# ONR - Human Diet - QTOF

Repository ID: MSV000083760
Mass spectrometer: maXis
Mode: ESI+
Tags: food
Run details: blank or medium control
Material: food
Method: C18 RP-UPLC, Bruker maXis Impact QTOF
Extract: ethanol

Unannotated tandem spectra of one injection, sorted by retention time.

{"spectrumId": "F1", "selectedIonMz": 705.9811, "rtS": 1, "msms": [[644.0114,999],[705.9826,255],[602.0206,179],[645.0073,121],[622.0222,54],[84.9605,52],[603.0243,40]]}

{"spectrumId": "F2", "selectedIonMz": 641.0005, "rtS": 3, "msms": [[602.0310,999],[603.0214,366]]}

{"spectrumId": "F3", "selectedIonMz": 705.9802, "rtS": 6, "msms": [[644.0121,999],[705.9833,366],[602.0236,208],[645.0173,146],[90.9775,60],[582.0105,43],[603.0213,41]]}

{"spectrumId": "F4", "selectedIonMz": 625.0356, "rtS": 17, "msms": [[622.0286,999],[623.0319,177],[540.0061,111],[477.9897,42],[558.0168,34],[393.9700,25],[475.9930,24]]}

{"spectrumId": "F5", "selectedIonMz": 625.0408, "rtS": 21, "msms": [[622.0287,999],[623.0318,172],[540.0068,109],[477.9890,41],[558.0159,33],[475.9934,24],[393.9714,21]]}

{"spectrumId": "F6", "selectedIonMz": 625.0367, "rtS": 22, "msms": [[622.0286,999],[623.0311,179],[540.0059,112],[477.9886,41],[558.0168,37],[475.9936,24],[393.9702,23],[455.9858,20]]}

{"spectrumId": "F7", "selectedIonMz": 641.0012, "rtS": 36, "msms": [[602.0187,999],[603.0309,201],[582.0131,157],[340.9186,154]]}

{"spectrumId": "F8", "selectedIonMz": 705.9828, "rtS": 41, "msms": [[644.0081,999],[705.9800,501],[645.0150,213],[602.0274,208],[622.0439,71],[603.0372,70],[685.9741,50]]}

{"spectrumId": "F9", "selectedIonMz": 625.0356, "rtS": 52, "msms": [[622.0287,999],[623.0320,176],[540.0062,107],[477.9891,40],[558.0160,36],[475.9939,21]]}

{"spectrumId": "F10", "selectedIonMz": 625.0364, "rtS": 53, "msms": [[622.0289,999],[623.0316,181],[540.0062,109],[477.9890,41],[558.0168,36],[393.9703,26],[475.9947,23]]}

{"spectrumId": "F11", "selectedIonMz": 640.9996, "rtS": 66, "msms": [[602.0229,999]]}

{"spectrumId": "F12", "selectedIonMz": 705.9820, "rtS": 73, "msms": [[644.0116,999],[705.9808,375],[602.0220,284],[645.0143,203],[622.0230,60],[603.0345,51],[135.0032,48]]}

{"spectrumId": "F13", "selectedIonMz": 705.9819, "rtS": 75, "msms": [[644.0089,999],[705.9796,433],[602.0214,243],[645.0077,156],[470.8777,53]]}

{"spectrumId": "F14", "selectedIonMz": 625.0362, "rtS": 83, "msms": [[622.0288,999],[623.0319,175],[540.0059,101],[477.9890,41],[558.0172,35],[475.9927,24],[455.9884,22],[393.9713,20]]}

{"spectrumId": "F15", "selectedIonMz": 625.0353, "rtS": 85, "msms": [[622.0287,999],[623.0314,178],[540.0059,112],[477.9900,40],[558.0170,40],[475.9945,25],[393.9706,23],[455.9871,22]]}

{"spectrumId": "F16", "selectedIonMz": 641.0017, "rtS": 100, "msms": [[602.0259,999],[562.0143,196],[622.0285,190]]}

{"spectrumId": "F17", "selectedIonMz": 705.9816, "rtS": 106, "msms": [[644.0114,999],[705.9896,305],[602.0289,226],[645.0107,78],[84.9601,53],[603.0196,49],[573.9599,47]]}

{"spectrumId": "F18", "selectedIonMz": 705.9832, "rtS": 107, "msms": [[644.0127,999],[705.9823,254],[645.0075,203],[602.0233,192],[582.0222,67],[685.9839,64],[622.0407,51]]}

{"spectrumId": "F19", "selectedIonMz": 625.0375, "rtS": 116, "msms": [[622.0287,999],[623.0312,176],[540.0062,112],[477.9894,41],[558.0170,38],[475.9946,25],[393.9706,24]]}

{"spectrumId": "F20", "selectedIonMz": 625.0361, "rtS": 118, "msms": [[622.0287,999],[623.0325,171],[540.0059,116],[477.9906,44],[558.0173,37],[475.9936,26],[393.9703,24]]}

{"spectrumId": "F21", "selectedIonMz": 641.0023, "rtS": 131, "msms": [[602.0253,999],[603.0237,265],[455.9918,257],[622.0334,220]]}

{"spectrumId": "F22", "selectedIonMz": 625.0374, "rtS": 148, "msms": [[622.0288,999],[623.0315,171],[540.0057,115],[477.9898,44],[558.0175,38],[393.9712,30],[475.9934,26],[455.9865,24]]}

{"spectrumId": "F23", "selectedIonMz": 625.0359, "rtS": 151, "msms": [[622.0284,999],[623.0314,176],[540.0057,110],[477.9891,41],[558.0171,34],[393.9712,25],[475.9943,24],[455.9876,22]]}

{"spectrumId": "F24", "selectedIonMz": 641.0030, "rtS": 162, "msms": [[602.0215,999],[603.0302,388],[640.9962,236],[562.0199,173],[456.9948,165]]}

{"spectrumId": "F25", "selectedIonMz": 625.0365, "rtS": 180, "msms": [[622.0287,999],[623.0314,185],[540.0062,122],[477.9896,49],[558.0173,38],[475.9944,28],[393.9715,25],[455.9876,22]]}

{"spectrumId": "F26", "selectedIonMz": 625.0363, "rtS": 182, "msms": [[622.0287,999],[623.0314,169],[540.0063,113],[477.9894,40],[558.0167,36],[455.9877,23],[475.9939,22],[393.9720,20]]}

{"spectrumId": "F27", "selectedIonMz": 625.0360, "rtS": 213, "msms": [[622.0289,999],[623.0320,179],[540.0060,114],[477.9894,40],[558.0181,31],[393.9696,22],[455.9870,20]]}

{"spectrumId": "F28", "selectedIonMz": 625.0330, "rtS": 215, "msms": [[622.0287,999],[623.0314,167],[540.0062,109],[477.9889,41],[558.0173,37],[475.9945,24],[393.9708,21],[455.9878,20]]}

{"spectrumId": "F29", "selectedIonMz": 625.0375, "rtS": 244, "msms": [[622.0287,999],[623.0314,177],[540.0061,116],[477.9896,46],[558.0163,42],[475.9924,25],[393.9709,24],[455.9875,21]]}

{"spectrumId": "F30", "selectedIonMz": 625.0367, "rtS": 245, "msms": [[622.0286,999],[623.0317,177],[540.0061,118],[477.9899,48],[558.0165,39],[475.9941,27],[393.9705,27],[455.9875,22]]}

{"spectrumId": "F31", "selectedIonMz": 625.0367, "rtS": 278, "msms": [[622.0286,999],[623.0312,176],[540.0065,118],[477.9901,45],[558.0161,35],[393.9696,30],[455.9871,28],[475.9935,27]]}

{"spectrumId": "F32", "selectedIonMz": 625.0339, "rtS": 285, "msms": [[622.0286,999],[623.0316,183],[540.0051,109],[477.9893,43],[558.0174,38],[475.9926,25],[393.9714,24],[455.9880,22]]}

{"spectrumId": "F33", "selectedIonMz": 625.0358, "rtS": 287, "msms": [[622.0286,999],[623.0314,177],[540.0054,118],[477.9889,42],[558.0159,37],[393.9705,27],[475.9948,27],[455.9883,23]]}

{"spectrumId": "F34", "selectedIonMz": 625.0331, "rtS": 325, "msms": [[622.0289,999],[623.0323,182],[540.0069,109],[477.9903,44],[558.0169,36],[475.9933,24],[393.9714,24]]}

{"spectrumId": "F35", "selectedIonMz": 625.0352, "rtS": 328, "msms": [[622.0285,999],[623.0319,183],[540.0053,116],[477.9892,41],[558.0168,37],[393.9704,25],[475.9929,24],[455.9879,22]]}

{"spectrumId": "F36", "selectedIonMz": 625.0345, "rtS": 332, "msms": [[622.0290,999],[623.0323,182],[540.0058,110],[477.9888,42],[558.0172,33],[475.9944,23],[393.9705,22],[455.9873,21]]}

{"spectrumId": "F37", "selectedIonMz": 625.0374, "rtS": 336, "msms": [[622.0288,999],[623.0319,179],[540.0062,108],[477.9888,38],[558.0173,35],[393.9722,25],[475.9935,24]]}

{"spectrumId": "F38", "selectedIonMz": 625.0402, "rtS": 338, "msms": [[622.0291,999],[623.0324,178],[540.0066,113],[477.9905,41],[558.0173,39],[393.9712,23],[475.9953,22],[455.9884,21]]}

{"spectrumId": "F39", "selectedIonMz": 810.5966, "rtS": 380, "msms": [[184.0733,999],[207.9983,172],[810.6040,113],[625.5195,75],[627.5436,65],[807.5698,63],[808.5785,55],[748.5114,48],[624.5018,47],[629.5464,47]]}

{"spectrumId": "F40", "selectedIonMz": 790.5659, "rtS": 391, "msms": [[184.0733,999],[603.5358,867],[604.5375,450],[731.5043,153],[350.2684,82],[607.5097,74],[337.2702,72],[605.5399,70],[185.0809,70],[263.2377,57]]}

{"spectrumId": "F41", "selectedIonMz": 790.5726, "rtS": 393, "msms": [[184.0729,999],[603.5356,964],[604.5374,363],[605.5396,136],[731.4969,136],[790.5716,121],[185.0784,101],[607.5065,71],[732.5007,58],[146.9818,56]]}

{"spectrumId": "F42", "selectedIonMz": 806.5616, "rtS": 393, "msms": [[184.0738,999],[207.9976,192],[146.9817,161],[623.5130,152],[624.5080,152],[806.5662,81],[747.4920,78],[185.0770,63],[601.5264,48],[749.4940,47]]}

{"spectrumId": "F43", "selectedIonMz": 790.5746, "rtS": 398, "msms": [[184.0736,999],[603.5331,613],[604.5384,336],[731.5032,94],[185.0765,81],[341.3088,69],[605.5416,67],[732.5070,61],[607.5031,46],[263.2401,42]]}

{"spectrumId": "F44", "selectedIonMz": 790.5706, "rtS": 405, "msms": [[184.0733,999],[603.5367,455],[604.5392,219],[731.5028,122],[185.0756,68],[732.4974,66],[605.5499,65],[790.5756,60],[146.9808,54],[341.3036,37]]}

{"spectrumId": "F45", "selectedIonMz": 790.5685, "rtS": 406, "msms": [[184.0732,999],[603.5347,452],[604.5372,210],[731.4988,115],[732.4996,75],[790.5704,72],[605.5405,62],[607.4979,56],[185.0772,45],[146.9798,36]]}

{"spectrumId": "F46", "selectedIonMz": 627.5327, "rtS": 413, "msms": [[624.0336,999],[625.0390,238],[542.0099,180],[477.9917,102],[623.0404,99],[479.9997,95],[627.5371,82],[543.0175,65],[540.0099,65],[394.9718,54]]}

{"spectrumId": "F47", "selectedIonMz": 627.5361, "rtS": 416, "msms": [[624.0338,999],[625.0386,233],[542.0125,176],[627.5410,62],[560.0139,58],[395.9723,48],[135.0087,40],[479.9921,39],[133.1015,35],[477.9898,35]]}

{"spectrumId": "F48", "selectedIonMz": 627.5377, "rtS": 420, "msms": [[624.0320,999],[625.0334,302],[627.5315,131],[542.0159,122],[479.9926,61],[560.0204,60],[626.0291,53],[95.0868,50],[541.0061,46],[543.0215,40]]}

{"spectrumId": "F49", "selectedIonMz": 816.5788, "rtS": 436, "msms": [[184.0740,999],[757.5109,304],[629.5457,281],[758.5216,188],[630.5516,149],[472.2532,146],[185.0759,134],[146.9800,126],[570.5247,109],[186.0746,106]]}

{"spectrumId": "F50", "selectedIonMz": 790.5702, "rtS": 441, "msms": [[184.0731,999],[603.5339,325],[604.5391,160],[731.4985,135],[185.0764,81],[790.5724,80],[146.9828,58],[732.5054,57],[605.5473,35],[607.5066,35]]}

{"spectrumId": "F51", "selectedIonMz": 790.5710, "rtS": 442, "msms": [[184.0732,999],[603.5350,307],[604.5402,124],[731.5004,115],[790.5718,74],[185.0775,66],[732.5011,57],[607.5074,44],[146.9821,43],[86.0969,36]]}

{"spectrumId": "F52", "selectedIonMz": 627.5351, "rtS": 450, "msms": [[624.0353,999],[625.0363,320],[627.5415,116],[542.0068,105],[560.0156,98],[341.3030,93],[479.9961,71],[541.0105,48],[81.0693,45]]}

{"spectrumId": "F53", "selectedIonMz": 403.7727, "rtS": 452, "msms": [[343.1948,999],[283.2632,784],[162.9465,414],[361.2020,232],[385.2781,224],[180.9572,211],[104.1086,179],[264.2668,177],[344.2010,166],[376.2747,149]]}

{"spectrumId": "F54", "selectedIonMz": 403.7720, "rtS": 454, "msms": [[343.1946,999],[162.9472,325],[283.2654,317],[385.2803,307],[344.1982,300],[376.2753,299],[264.2690,247],[180.9557,191],[198.9682,188],[184.0742,179]]}

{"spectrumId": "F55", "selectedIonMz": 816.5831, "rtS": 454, "msms": [[184.0737,999],[629.5471,496],[816.5851,309],[757.5162,292],[630.5558,232],[185.0749,210],[146.9821,196],[341.3021,171],[753.5843,160],[694.5140,138]]}

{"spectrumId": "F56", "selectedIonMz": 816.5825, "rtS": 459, "msms": [[184.0738,999],[757.5153,459],[629.5503,420],[816.5842,368],[630.5582,296],[758.5210,234],[146.9829,234],[631.5613,209],[185.0769,194],[753.5848,186]]}

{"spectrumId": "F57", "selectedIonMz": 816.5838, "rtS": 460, "msms": [[184.0732,999],[629.5526,375],[757.5140,329],[816.5791,306],[185.0783,257],[630.5559,237],[758.5244,179],[753.5876,177],[633.5193,146],[631.5672,143]]}

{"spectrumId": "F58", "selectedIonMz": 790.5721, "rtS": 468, "msms": [[184.0731,999],[603.5355,276],[731.4976,140],[604.5389,122],[790.5713,103],[185.0765,75],[732.5051,63],[146.9817,54],[607.5037,45],[605.5507,23]]}

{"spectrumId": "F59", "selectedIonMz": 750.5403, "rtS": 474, "msms": [[570.5230,999],[694.5145,907],[184.0732,568],[571.5248,357],[695.5177,342],[146.9813,220],[577.5182,125],[361.2737,90],[613.5483,82],[747.5132,72]]}

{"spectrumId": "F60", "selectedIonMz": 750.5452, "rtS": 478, "msms": [[694.5150,999],[570.5225,996],[184.0735,459],[695.5159,277],[571.5286,247],[146.9819,144],[577.5243,94],[578.5265,83],[361.2726,79],[86.0960,67]]}

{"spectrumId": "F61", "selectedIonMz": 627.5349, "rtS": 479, "msms": [[624.0343,999],[341.3069,236],[627.5370,204],[625.0384,161],[542.0111,92],[140.0688,77],[477.9991,69],[561.0226,53],[105.0711,48],[625.3061,44]]}

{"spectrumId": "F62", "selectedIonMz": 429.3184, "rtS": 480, "msms": [[429.3191,999],[376.2746,174],[385.2865,163],[264.2679,151],[376.7782,106],[385.7826,100],[162.9469,83],[86.0944,73],[184.0712,70],[104.1080,68]]}

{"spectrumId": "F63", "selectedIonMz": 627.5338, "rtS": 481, "msms": [[624.0328,999],[627.5370,175],[542.0120,157],[625.0403,157],[479.9952,111],[341.3031,90],[105.0720,69],[119.0830,60],[203.1797,50],[477.9942,49]]}

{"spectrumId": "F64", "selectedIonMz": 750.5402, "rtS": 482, "msms": [[570.5204,999],[694.5148,973],[184.0730,539],[695.5125,341],[571.5264,304],[146.9805,228],[577.5211,117],[361.2733,88],[185.0772,74],[747.5015,69]]}

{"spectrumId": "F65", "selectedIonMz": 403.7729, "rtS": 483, "msms": [[343.1929,999],[264.2676,510],[376.2731,452],[184.0749,284],[198.9670,283],[180.9579,271],[162.9479,247],[104.1062,243],[344.1981,242],[361.2043,241]]}

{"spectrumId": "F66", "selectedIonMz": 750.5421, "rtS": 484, "msms": [[570.5234,999],[694.5151,925],[184.0726,539],[571.5272,289],[695.5190,281],[146.9820,180],[577.5186,140],[86.0960,97],[747.5115,68],[613.5605,65]]}

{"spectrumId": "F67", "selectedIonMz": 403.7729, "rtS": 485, "msms": [[343.1955,999],[361.2070,301],[264.2696,276],[198.9687,269],[162.9449,240],[376.2744,219],[184.0735,217],[344.1988,201],[385.2831,184],[180.9570,165]]}

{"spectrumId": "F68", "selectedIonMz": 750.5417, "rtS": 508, "msms": [[570.5228,999],[694.5146,988],[184.0730,486],[571.5248,287],[695.5170,241],[146.9818,161],[577.5245,112],[747.5118,81],[361.2729,76],[750.5431,75]]}

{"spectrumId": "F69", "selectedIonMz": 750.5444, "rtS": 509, "msms": [[570.5230,999],[694.5148,872],[184.0734,556],[695.5181,278],[571.5261,276],[146.9811,201],[577.5198,158],[185.0762,84],[86.0967,75],[750.5461,64]]}

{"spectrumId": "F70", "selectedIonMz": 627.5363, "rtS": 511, "msms": [[624.0333,999],[625.0366,294],[627.5331,230],[133.1013,112],[542.0129,112],[341.3059,106],[560.0302,92],[119.0824,63],[478.0078,52],[91.0523,45]]}

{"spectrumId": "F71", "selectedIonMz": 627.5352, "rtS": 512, "msms": [[624.0309,999],[625.0340,250],[627.5353,247],[341.3057,240],[542.0137,197],[93.0710,103],[560.0206,79],[133.1031,75],[395.9810,73],[342.3094,71]]}

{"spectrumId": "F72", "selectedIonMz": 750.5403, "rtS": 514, "msms": [[570.5228,999],[694.5153,885],[184.0731,655],[571.5267,271],[695.5184,244],[146.9814,191],[577.5196,149],[185.0758,121],[361.2717,109],[750.5396,71]]}

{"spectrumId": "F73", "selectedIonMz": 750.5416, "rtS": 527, "msms": [[694.5135,999],[184.0734,868],[570.5214,853],[695.5178,320],[571.5271,289],[146.9816,214],[577.5156,185],[185.0739,141],[164.0089,125],[361.2728,120]]}

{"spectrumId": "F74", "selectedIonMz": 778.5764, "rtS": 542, "msms": [[146.9817,999],[184.0733,732],[599.5012,657],[723.4941,643],[577.5199,354],[724.4962,194],[600.5053,180],[597.4846,115],[387.2899,114],[578.5245,106]]}

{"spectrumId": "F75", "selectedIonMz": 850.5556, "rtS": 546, "msms": [[782.5658,999],[783.5709,482],[723.4955,441],[146.9816,360],[599.4988,282],[184.0724,260],[724.4988,215],[577.5172,111],[784.5677,98],[600.5026,87]]}

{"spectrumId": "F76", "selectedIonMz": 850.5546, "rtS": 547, "msms": [[782.5680,999],[783.5733,437],[723.4926,387],[599.5008,333],[146.9801,315],[184.0737,259],[724.4985,176],[784.5724,145],[600.5057,106],[578.5331,103]]}

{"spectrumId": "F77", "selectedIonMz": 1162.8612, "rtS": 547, "msms": [[782.5669,999],[184.0733,514],[783.5697,424],[723.4943,250],[146.9812,151],[599.5046,136],[784.5767,129],[724.4980,96],[577.5208,83],[760.5884,82]]}

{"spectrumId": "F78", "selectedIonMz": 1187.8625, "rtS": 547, "msms": [[782.5676,999],[783.5718,498],[832.5842,416],[184.0727,396],[723.4932,269],[146.9819,234],[784.5749,165],[599.4987,158],[833.5863,150],[760.5803,92]]}

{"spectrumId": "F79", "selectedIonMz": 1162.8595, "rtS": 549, "msms": [[782.5682,999],[783.5715,390],[184.0731,379],[723.4933,299],[599.5013,174],[146.9813,157],[784.5739,135],[724.4963,113],[600.5021,66],[760.5856,60]]}

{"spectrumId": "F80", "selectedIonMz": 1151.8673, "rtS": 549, "msms": [[184.0734,999],[782.5684,975],[783.5692,385],[760.5859,358],[723.4921,229],[146.9815,176],[761.5901,169],[756.5505,124],[599.5037,124],[784.5728,121]]}

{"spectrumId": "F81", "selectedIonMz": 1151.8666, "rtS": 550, "msms": [[184.0737,999],[782.5690,885],[783.5720,359],[760.5848,301],[723.4943,238],[146.9817,176],[761.5881,155],[724.4960,125],[599.5023,123],[784.5768,119]]}

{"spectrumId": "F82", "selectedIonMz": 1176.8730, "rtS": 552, "msms": [[184.0736,999],[782.5667,898],[783.5693,388],[760.5856,252],[723.4931,229],[146.9816,210],[832.5787,176],[724.4964,129],[784.5743,107],[599.5028,105]]}

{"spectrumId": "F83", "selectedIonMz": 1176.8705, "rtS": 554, "msms": [[782.5669,999],[184.0729,975],[783.5670,400],[146.9810,276],[760.5869,251],[723.4966,208],[599.5026,150],[724.4977,143],[832.5803,129],[761.5859,122]]}

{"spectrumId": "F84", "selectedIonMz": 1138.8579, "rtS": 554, "msms": [[184.0734,999],[782.5684,570],[783.5706,267],[760.5860,225],[756.5504,162],[723.4986,136],[146.9805,111],[761.5909,104],[599.5021,88],[753.5861,87]]}

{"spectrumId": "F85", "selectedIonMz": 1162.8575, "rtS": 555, "msms": [[782.5671,999],[783.5701,470],[184.0735,248],[723.4940,219],[146.9817,178],[599.5024,141],[784.5750,104],[724.4964,100],[577.5167,54],[760.5873,51]]}

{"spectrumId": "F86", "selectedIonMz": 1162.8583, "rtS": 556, "msms": [[782.5675,999],[783.5709,449],[184.0737,256],[723.4941,246],[599.5009,167],[146.9816,139],[724.4975,129],[784.5753,106],[577.5200,71],[760.5854,62]]}

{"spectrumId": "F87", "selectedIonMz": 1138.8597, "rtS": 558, "msms": [[184.0730,999],[782.5677,499],[783.5720,255],[760.5864,229],[756.5497,161],[146.9807,161],[723.4898,143],[599.5013,102],[761.5919,98],[734.5710,82]]}

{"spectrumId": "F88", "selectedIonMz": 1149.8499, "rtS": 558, "msms": [[184.0731,999],[782.5675,677],[760.5844,354],[783.5701,340],[723.4926,154],[761.5884,150],[146.9813,141],[599.5034,121],[784.5757,96],[756.5510,85]]}

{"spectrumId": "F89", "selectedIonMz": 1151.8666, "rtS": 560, "msms": [[184.0733,999],[782.5674,649],[783.5707,335],[760.5878,327],[723.4937,193],[146.9815,159],[761.5884,156],[599.5032,109],[724.4974,85],[784.5760,79]]}

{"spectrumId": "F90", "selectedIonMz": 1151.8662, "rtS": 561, "msms": [[184.0733,999],[782.5679,637],[760.5861,331],[783.5707,281],[723.4933,155],[761.5905,140],[146.9818,132],[724.4958,107],[599.5006,95],[784.5732,86]]}

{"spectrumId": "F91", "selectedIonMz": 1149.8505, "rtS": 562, "msms": [[184.0732,999],[782.5679,739],[760.5868,382],[783.5712,336],[723.4937,208],[761.5873,168],[146.9823,121],[599.5016,116],[724.4952,102],[784.5743,86]]}

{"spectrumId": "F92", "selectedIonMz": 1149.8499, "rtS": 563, "msms": [[184.0732,999],[782.5666,761],[760.5834,444],[783.5685,332],[723.4943,201],[761.5871,178],[146.9816,148],[599.5027,133],[784.5745,99],[185.0769,82]]}

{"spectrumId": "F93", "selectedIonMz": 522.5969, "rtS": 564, "msms": [[522.5964,999],[184.0731,268],[124.9994,48],[478.3284,46],[185.0758,37],[339.2299,34]]}

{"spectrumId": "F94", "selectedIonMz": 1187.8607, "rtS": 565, "msms": [[782.5666,999],[184.0735,501],[783.5707,486],[723.4908,300],[832.5831,250],[599.5037,195],[146.9811,188],[784.5745,161],[833.5838,150],[724.4970,116]]}

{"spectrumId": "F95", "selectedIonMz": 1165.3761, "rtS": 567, "msms": [[782.5669,999],[783.5705,456],[184.0732,292],[723.4935,251],[146.9816,181],[599.5020,157],[724.4963,124],[784.5751,121],[760.5883,99],[577.5200,66]]}

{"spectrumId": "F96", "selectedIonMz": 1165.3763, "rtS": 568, "msms": [[782.5667,999],[783.5706,490],[184.0733,398],[723.4938,285],[146.9817,186],[599.5029,150],[784.5757,141],[724.4966,126],[760.5838,107],[600.5056,72]]}

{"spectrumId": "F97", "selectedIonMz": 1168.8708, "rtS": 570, "msms": [[184.0733,999],[782.5655,765],[783.5688,385],[760.5845,282],[146.9806,243],[723.4913,232],[784.5739,146],[761.5910,133],[808.5807,130],[185.0771,99]]}

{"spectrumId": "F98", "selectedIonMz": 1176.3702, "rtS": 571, "msms": [[782.5677,999],[184.0732,823],[783.5729,529],[808.5818,319],[760.5845,264],[146.9819,251],[723.4948,242],[599.4999,162],[724.5002,133],[784.5745,132]]}

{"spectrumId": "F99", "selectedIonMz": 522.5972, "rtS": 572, "msms": [[522.5984,999],[184.0737,309],[478.3249,26],[339.2226,22],[298.3511,20],[519.3569,18]]}

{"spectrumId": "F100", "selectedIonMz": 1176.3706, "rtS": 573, "msms": [[782.5649,999],[184.0733,719],[783.5712,438],[723.4950,239],[808.5810,203],[146.9812,199],[760.5838,163],[809.5842,127],[599.5010,125],[784.5728,106]]}
